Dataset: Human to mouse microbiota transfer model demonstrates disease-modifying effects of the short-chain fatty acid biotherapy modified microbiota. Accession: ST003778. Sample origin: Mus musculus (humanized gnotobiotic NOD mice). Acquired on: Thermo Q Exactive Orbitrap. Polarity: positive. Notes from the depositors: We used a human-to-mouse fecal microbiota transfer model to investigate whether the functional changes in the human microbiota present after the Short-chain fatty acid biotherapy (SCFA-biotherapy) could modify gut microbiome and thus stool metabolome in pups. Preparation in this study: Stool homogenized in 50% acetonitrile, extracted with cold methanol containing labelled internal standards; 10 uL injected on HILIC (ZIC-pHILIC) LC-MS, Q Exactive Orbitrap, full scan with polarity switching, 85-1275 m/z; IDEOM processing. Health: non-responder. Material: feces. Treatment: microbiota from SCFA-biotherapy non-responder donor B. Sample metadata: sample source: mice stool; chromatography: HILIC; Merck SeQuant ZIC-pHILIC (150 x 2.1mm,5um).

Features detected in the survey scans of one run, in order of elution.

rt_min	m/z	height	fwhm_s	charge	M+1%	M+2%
13.78	168.092	1.5e6	8	-	-	-
13.78	135.056	1.1e6	36	-	-	-
13.79	264.072	4.8e6	23	-	-	-
13.79	138.055	2.0e6	17	-	-	-
13.79	184.072	1.9e6	25	-	-	-
13.79	168.054	1.3e6	6	-	-	-
13.79	121.069	1.1e6	9	-	-	-
13.81	214.072	4.2e6	32	-	-	-
13.81	261.128	2.8e6	36	-	-	-
13.81	260.172	2.2e6	15	-	-	-
13.81	307.102	2.0e6	55	-	-	-
13.81	304.138	1.6e6	16	-	-	-
13.81	406.131	1.2e6	25	-	-	-
13.82	187.108	2.1e6	17	-	-	-
13.82	300.167	1.5e6	21	-	-	-
13.82	254.113	1.3e6	23	-	-	-
13.84	226.071	5.2e6	24	1	11	-
13.84	314.137	1.6e6	11	-	-	-
13.84	426.161	1.1e6	31	-	-	-
13.85	421.182	3.3e6	16	1	34	-
13.87	242.134	1.4e6	16	-	-	-
13.87	268.118	1.2e6	20	-	-	-
13.88	294.106	2.6e6	15	-	-	-
13.88	224.093	2.2e6	41	-	-	-
13.88	375.176	1.8e6	36	-	-	-
13.88	351.228	1.4e6	15	-	-	-
13.88	476.236	1.4e6	26	-	-	-
13.88	374.175	1.2e6	5	-	-	-
13.90	365.106	2.1e6	51	-	-	-
13.90	388.160	2.1e6	18	-	-	-
13.90	227.140	1.4e6	15	-	-	-
13.91	132.102	3.3e6	13	-	-	-
13.91	417.196	3.1e6	22	1	26	-
13.91	258.133	2.3e6	32	-	-	-
13.91	283.165	1.4e6	29	-	-	-
13.91	329.133	1.1e6	28	-	-	-
13.93	148.097	4.8e6	16	-	-	-
13.93	192.087	4.0e6	16	-	-	-
13.93	274.188	3.2e6	17	-	-	-
13.93	316.150	2.5e6	20	-	-	-
13.94	191.103	2.8e6	15	-	-	-
13.94	313.176	2.4e6	17	-	-	-
13.94	230.114	1.6e6	15	-	-	-
13.94	173.093	1.5e6	10	-	-	-
13.96	90.055	3.3e6	15	-	-	-
13.96	322.176	3.0e6	16	-	-	-
13.96	178.108	2.3e6	15	-	-	-
13.96	325.139	1.1e6	14	-	-	-
13.97	322.138	1.6e6	14	-	-	-
13.97	308.154	1.2e6	15	-	-	-
13.99	232.118	4.3e6	18	-	-	-
13.99	307.122	3.0e6	21	-	-	-
13.99	226.083	2.0e6	16	-	-	-
13.99	162.113	1.5e6	17	-	-	-
13.99	492.227	1.2e6	19	-	-	-
13.99	283.128	1.1e6	15	-	-	-
13.99	300.192	1.1e6	21	-	-	-
14.00	373.173	4.5e6	31	-	-	-
14.00	434.226	2.1e6	24	1	26	-
14.00	428.199	1.3e6	11	-	-	-
14.03	314.124	2.0e6	19	-	-	-
14.03	286.149	1.7e6	13	-	-	-
14.05	205.069	2.9e6	18	-	-	-
14.05	217.617	1.6e6	21	-	-	-
14.05	362.157	1.3e6	24	-	-	-
14.07	368.156	3.2e6	24	-	-	-
14.07	130.098	2.1e6	75	-	-	-
14.07	193.070	1.4e6	26	-	-	-
14.08	208.611	3.5e6	22	2	25	-
14.08	393.150	1.9e6	22	-	-	-
14.08	382.197	1.1e6	27	-	-	-
14.08	220.061	1.1e6	27	-	-	-
14.10	246.182	3.5e6	18	-	-	-
14.10	416.214	2.5e6	25	-	-	-
14.10	347.181	1.9e6	20	-	-	-
14.11	278.064	4.8e6	29	-	-	-
14.11	277.123	4.2e6	66	-	-	-
14.11	218.103	3.0e6	24	-	-	-
14.11	344.156	2.5e6	35	-	-	-
14.11	178.071	2.1e6	29	-	-	-
14.11	390.199	1.6e6	16	-	-	-
14.11	326.171	1.2e6	17	-	-	-
14.13	382.171	2.5e6	15	-	-	-
14.13	409.182	2.4e6	37	1	19	-
14.13	219.603	1.3e6	18	-	-	-
14.13	237.117	1.1e6	11	-	-	-
14.14	209.093	3.5e6	14	-	-	-
14.14	246.109	3.1e6	19	-	-	-
14.14	227.064	2.2e6	16	-	-	-
14.14	294.167	1.1e6	14	-	-	-
14.16	319.163	1.9e6	19	-	-	-
14.16	223.093	1.7e6	20	-	-	-
14.16	261.145	1.2e6	25	-	-	-
14.17	286.092	3.1e6	20	-	-	-
14.17	474.174	3.0e6	15	1	27	-
14.17	210.098	1.6e6	24	-	-	-
14.17	416.154	1.5e6	25	-	-	-
14.17	263.074	1.1e6	20	-	-	-
14.19	180.087	4.0e6	66	-	-	-
14.19	277.104	3.5e6	36	1	24	-
14.19	241.119	2.3e6	14	-	-	-
14.19	276.193	2.2e6	16	-	-	-
14.19	245.075	1.6e6	15	-	-	-
14.19	490.217	1.3e6	48	-	-	-
14.20	263.124	3.6e6	25	-	-	-
14.20	292.159	3.4e6	15	1	23	-
14.20	353.171	2.5e6	13	1	31	-
14.20	317.096	1.4e6	23	-	-	-
14.20	420.161	1.3e6	19	-	-	-
14.22	380.183	1.2e6	25	-	-	-
14.23	277.140	4.5e6	19	-	-	-
14.23	225.116	3.1e6	36	-	-	-
14.23	417.189	2.8e6	29	1	31	-
14.23	245.114	2.6e6	19	-	-	-
14.23	219.134	2.4e6	19	-	-	-
14.23	271.129	2.3e6	36	-	-	-
14.23	406.219	1.8e6	27	-	-	-
14.23	233.064	1.6e6	16	-	-	-
14.23	448.193	1.6e6	21	-	-	-
14.23	379.151	1.5e6	17	-	-	-
14.23	345.165	1.4e6	19	-	-	-
14.23	403.185	1.2e6	5	-	-	-
14.25	297.145	4.1e6	19	-	-	-
14.25	313.138	2.7e6	16	1	24	-
14.25	188.092	1.4e6	31	-	-	-
14.26	297.108	2.0e6	19	-	-	-
14.26	379.184	1.8e6	23	-	-	-
14.28	486.182	1.4e6	38	-	-	-
14.29	228.051	4.0e6	27	1	13	-
14.29	278.150	3.0e6	15	-	-	-
14.29	430.183	1.1e6	16	-	-	-
14.29	338.158	1.1e6	13	-	-	-
14.31	190.119	1.4e6	13	-	-	-
14.31	312.130	1.3e6	23	-	-	-
14.31	275.136	1.2e6	15	-	-	-
14.32	220.082	4.1e6	48	-	-	-
14.32	273.108	3.2e6	26	-	-	-
14.32	371.182	1.2e6	49	-	-	-
14.34	269.150	6.0e6	19	1	18	-
14.34	384.214	3.6e6	24	-	-	-
14.34	302.170	3.1e6	20	-	-	-
14.34	174.088	2.8e6	15	-	-	-
14.34	311.161	2.6e6	15	-	-	-
14.34	315.154	2.4e6	46	-	-	-
14.34	296.117	2.0e6	20	-	-	-
14.34	154.098	2.0e6	15	-	-	-
14.34	277.090	2.0e6	16	-	-	-
14.34	204.598	1.6e6	15	-	-	-
14.34	359.157	1.3e6	21	-	-	-
14.34	504.193	1.2e6	19	-	-	-
14.34	258.218	1.1e6	30	-	-	-
14.35	389.167	2.3e6	57	-	-	-
14.35	233.114	2.0e6	24	-	-	-
14.35	296.197	1.4e6	32	-	-	-
14.35	386.192	1.3e6	16	-	-	-
14.35	285.157	1.3e6	12	-	-	-
14.37	466.231	1.5e6	15	-	-	-
14.37	333.166	1.5e6	23	-	-	-
14.38	398.205	2.4e6	15	-	-	-
14.38	133.069	1.8e6	13	-	-	-
14.38	321.130	1.3e6	20	-	-	-
14.40	212.054	4.9e6	33	-	-	-
14.40	208.072	4.0e6	36	-	-	-
14.40	401.167	1.1e6	22	-	-	-
14.41	253.111	4.8e6	57	-	-	-
14.41	309.129	4.5e6	16	-	-	-
14.41	277.149	1.9e6	14	-	-	-
14.41	150.076	1.7e6	27	-	-	-
14.43	256.093	5.9e6	17	1	11	-
14.43	226.072	5.0e6	15	-	-	-
14.43	181.050	1.3e6	16	-	-	-
14.43	218.066	1.1e6	22	-	-	-
14.44	172.061	3.7e6	26	-	-	-
14.44	329.171	3.5e6	20	-	-	-
14.44	279.155	2.0e6	15	-	-	-
14.44	352.187	2.0e6	17	-	-	-
14.44	255.098	1.6e6	18	-	-	-
14.44	325.176	1.4e6	24	-	-	-
14.44	447.155	1.1e6	15	-	-	-
14.46	159.077	4.1e6	17	-	-	-
14.46	236.186	2.7e6	23	-	-	-
14.46	286.149	1.9e6	18	-	-	-
14.46	214.091	1.8e6	151	-	-	-
14.46	408.114	1.2e6	17	-	-	-
14.46	323.145	1.1e6	29	-	-	-
14.48	231.135	1.7e6	15	-	-	-
14.48	324.156	1.4e6	14	-	-	-
14.49	125.076	4.6e6	16	-	-	-
14.49	457.253	3.0e6	13	-	-	-
14.49	432.173	1.7e6	18	-	-	-
14.51	157.080	5.4e6	18	-	-	-
14.52	446.152	5.2e6	18	-	-	-
14.52	251.112	5.0e6	15	-	-	-
14.52	102.055	3.8e6	42	-	-	-
14.52	367.171	1.9e6	32	-	-	-
14.52	250.093	1.8e6	26	-	-	-
14.52	249.145	1.7e6	15	-	-	-
14.52	357.185	1.2e6	16	-	-	-
14.52	144.066	1.1e6	48	-	-	-
14.54	268.104	4.7e6	46	-	-	-
14.54	254.124	1.2e6	18	-	-	-
14.54	317.194	1.1e6	23	-	-	-
14.55	406.194	1.9e6	15	-	-	-
14.55	133.080	1.2e6	15	-	-	-
14.55	234.109	1.1e6	15	-	-	-
14.57	110.071	4.9e6	16	-	-	-
14.57	217.130	4.8e6	16	-	-	-
14.57	90.055	4.4e6	5	-	-	-
14.57	272.112	2.2e6	32	-	-	-
14.57	473.177	1.8e6	19	-	-	-
14.57	355.186	1.5e6	15	-	-	-
14.57	166.087	1.1e6	20	-	-	-
14.57	229.168	1.1e6	10	-	-	-
14.58	296.099	4.3e6	21	-	-	-
14.58	165.088	2.3e6	17	-	-	-
14.58	434.166	1.5e6	36	-	-	-
14.58	178.059	1.4e6	18	-	-	-
14.58	280.103	1.1e6	19	-	-	-
14.60	421.146	2.1e6	13	-	-	-
14.60	218.114	1.8e6	34	-	-	-
14.60	398.193	1.6e6	19	-	-	-
14.60	343.199	1.5e6	14	-	-	-
14.60	419.177	1.3e6	11	-	-	-
14.61	427.183	3.2e6	26	-	-	-
14.61	203.103	2.8e6	15	-	-	-
14.61	253.120	2.7e6	9	-	-	-
14.61	292.139	2.6e6	15	-	-	-
14.61	156.066	2.0e6	20	-	-	-
14.61	560.712	1.4e6	19	-	-	-
14.61	228.098	1.2e6	15	-	-	-
14.63	226.128	3.3e6	15	-	-	-
14.63	178.108	1.9e6	15	-	-	-
14.63	364.188	1.4e6	17	-	-	-
14.63	304.139	1.4e6	22	-	-	-
14.64	230.114	4.3e6	17	-	-	-
14.64	344.198	2.5e6	42	-	-	-
14.64	303.139	2.3e6	12	-	-	-
14.64	289.139	1.2e6	5	-	-	-
14.67	202.072	1.7e6	43	-	-	-
14.67	230.103	1.4e6	14	-	-	-
14.69	129.066	6.0e6	15	-	-	-
14.69	266.100	2.5e6	13	-	-	-
14.69	428.179	1.2e6	42	-	-	-
14.69	330.139	1.2e6	27	-	-	-
14.70	249.117	2.6e6	15	-	-	-
14.70	431.166	1.8e6	21	-	-	-
14.70	266.068	1.6e6	8	-	-	-
14.70	266.171	1.6e6	15	-	-	-
14.72	266.154	3.1e6	11	-	-	-
14.72	246.097	1.3e6	22	-	-	-
14.75	257.113	3.4e6	14	-	-	-
14.75	298.177	2.0e6	45	-	-	-
14.75	385.124	1.4e6	19	-	-	-
14.75	262.104	1.3e6	25	-	-	-
14.76	373.160	3.2e6	16	1	40	-
14.76	318.130	2.2e6	49	-	-	-
14.76	333.141	1.9e6	25	-	-	-
14.76	148.056	1.5e6	7	-	-	-
14.76	194.103	1.3e6	21	-	-	-
14.78	410.166	4.9e6	37	-	-	-
14.78	529.263	2.0e6	14	1	27	-
14.78	266.074	1.7e6	5	-	-	-
14.78	533.285	1.3e6	26	-	-	-
14.78	266.163	1.3e6	8	-	-	-
14.78	282.157	1.2e6	19	-	-	-
14.79	94.062	4.1e6	16	-	-	-
14.79	360.167	1.2e6	12	-	-	-
14.79	412.181	1.1e6	22	-	-	-
14.79	335.158	1.1e6	19	-	-	-
14.81	331.126	2.3e6	17	-	-	-
14.81	487.216	1.6e6	15	-	-	-
14.81	400.209	1.5e6	26	-	-	-
14.82	349.133	5.4e6	17	-	-	-
14.82	292.086	1.3e6	18	-	-	-
14.82	411.169	1.2e6	25	-	-	-
14.82	303.068	1.2e6	19	-	-	-
14.82	187.072	1.1e6	11	-	-	-
14.84	287.136	2.2e6	15	-	-	-
14.84	258.145	1.6e6	11	-	-	-
14.84	148.048	1.3e6	9	-	-	-
14.84	148.041	1.2e6	6	-	-	-
14.84	364.123	1.1e6	33	-	-	-
14.85	247.093	3.1e6	15	-	-	-
14.85	259.140	2.7e6	16	-	-	-
14.85	272.088	2.7e6	19	-	-	-
14.85	256.082	2.5e6	30	-	-	-
14.85	170.043	1.6e6	11	-	-	-
14.85	283.129	1.1e6	21	-	-	-
14.87	154.075	4.8e6	15	-	-	-
14.87	274.140	3.4e6	22	-	-	-
14.87	267.099	2.9e6	15	-	-	-
14.87	288.076	2.6e6	49	-	-	-
14.87	204.124	1.6e6	15	-	-	-
14.87	230.096	1.5e6	15	-	-	-
14.87	324.156	1.5e6	11	-	-	-
14.87	391.183	1.2e6	19	-	-	-
14.88	227.140	5.4e6	20	1	13	-
14.88	337.161	3.4e6	16	-	-	-
14.90	367.223	1.7e6	14	-	-	-
14.90	148.073	1.5e6	7	-	-	-
14.90	186.088	1.2e6	22	-	-	-
14.91	282.107	3.2e6	23	-	-	-
14.91	226.083	2.9e6	18	-	-	-
14.91	358.209	2.5e6	16	1	16	-
14.91	112.051	1.4e6	16	-	-	-
14.93	176.056	4.5e6	23	-	-	-
14.93	447.173	3.1e6	23	-	-	-
14.93	308.065	2.4e6	15	-	-	-
14.93	302.146	2.2e6	15	-	-	-
14.93	316.187	2.1e6	18	-	-	-
14.95	365.204	4.3e6	21	1	24	-
14.95	256.118	3.9e6	25	-	-	-
14.95	434.213	2.3e6	11	-	-	-
14.95	358.169	1.7e6	28	-	-	-
14.95	201.088	1.6e6	14	-	-	-
14.96	280.140	2.0e6	17	-	-	-
14.96	259.093	2.0e6	17	-	-	-
14.96	172.108	1.3e6	16	-	-	-
14.96	432.209	1.1e6	24	-	-	-
14.98	216.098	1.8e6	36	-	-	-
14.98	488.198	1.2e6	48	-	-	-
14.98	158.082	1.2e6	15	-	-	-
14.98	287.123	1.1e6	20	-	-	-
14.98	132.102	1.1e6	14	-	-	-
14.99	160.108	2.7e6	11	-	-	-
14.99	289.188	2.4e6	16	-	-	-
14.99	373.173	2.1e6	17	-	-	-
14.99	228.051	1.6e6	22	-	-	-
14.99	346.135	1.5e6	15	-	-	-
14.99	361.173	1.2e6	20	-	-	-
14.99	148.097	1.2e6	21	-	-	-
15.01	219.098	4.0e6	25	-	-	-
15.01	136.064	3.8e6	16	-	-	-
15.01	271.105	2.2e6	19	-	-	-
15.01	158.045	1.5e6	18	-	-	-
15.01	288.120	1.5e6	24	-	-	-
15.01	264.048	1.4e6	16	-	-	-
15.01	403.182	1.4e6	17	-	-	-
15.01	292.102	1.4e6	11	-	-	-
15.01	246.061	1.2e6	15	-	-	-
15.01	282.121	1.1e6	15	-	-	-
15.01	343.163	1.1e6	11	-	-	-
15.02	404.155	5.6e6	17	1	27	-
15.02	458.266	4.5e6	55	-	-	-
15.02	240.135	4.5e6	20	-	-	-
15.02	206.045	4.3e6	16	-	-	-
15.02	132.066	2.0e6	17	-	-	-
15.02	432.246	1.7e6	36	-	-	-
15.02	225.116	1.5e6	15	-	-	-
15.02	466.231	1.4e6	8	-	-	-
15.02	332.182	1.3e6	15	-	-	-
15.02	319.163	1.1e6	24	-	-	-
15.04	190.119	4.6e6	14	-	-	-
15.04	384.150	1.6e6	31	-	-	-
15.05	188.056	3.6e6	14	-	-	-
15.05	416.215	3.0e6	38	-	-	-
15.05	421.194	1.4e6	19	-	-	-
15.07	393.187	4.0e6	19	-	-	-
15.07	453.209	3.3e6	32	1	30	-
15.07	169.059	2.6e6	14	-	-	-
15.07	293.134	2.2e6	19	-	-	-
15.07	286.127	1.7e6	18	-	-	-
15.07	382.172	1.3e6	17	-	-	-
15.08	198.098	5.0e6	49	-	-	-
15.08	231.109	3.6e6	18	-	-	-
15.08	236.125	2.6e6	15	-	-	-
15.08	256.622	1.5e6	15	-	-	-
15.08	149.081	1.3e6	13	-	-	-
15.08	242.066	1.3e6	21	-	-	-
15.08	147.065	1.2e6	10	-	-	-
15.08	316.162	1.1e6	20	-	-	-
15.10	264.108	2.5e6	17	-	-	-
15.10	219.027	1.9e6	14	-	-	-
15.11	312.083	3.1e6	14	-	-	-
15.11	303.178	2.5e6	17	-	-	-
15.11	341.171	1.5e6	6	-	-	-
15.13	334.161	1.8e6	28	-	-	-
15.13	285.144	1.7e6	16	-	-	-
15.13	272.172	1.6e6	25	-	-	-
15.13	309.138	1.6e6	19	-	-	-
15.14	459.269	1.4e6	31	-	-	-
15.14	448.205	1.3e6	14	-	-	-
15.16	172.061	5.1e6	18	-	-	-
15.16	260.125	2.1e6	14	-	-	-
15.16	398.203	1.8e6	19	-	-	-
15.16	296.161	1.2e6	16	-	-	-
15.17	481.215	4.5e6	19	1	32	-
15.17	415.183	1.7e6	17	-	-	-
15.17	362.192	1.1e6	14	-	-	-
15.19	249.108	1.2e6	18	-	-	-
15.20	206.619	1.4e6	26	-	-	-
15.20	267.115	1.2e6	13	-	-	-
15.20	116.034	1.1e6	11	-	-	-
15.22	335.064	4.2e6	19	-	-	-
15.23	118.073	2.7e6	5	-	-	-
15.23	301.649	2.6e6	11	-	-	-
15.23	139.056	1.8e6	13	-	-	-
15.25	376.184	4.5e6	20	-	-	-
15.25	134.082	2.8e6	14	-	-	-
15.25	245.114	2.1e6	9	-	-	-
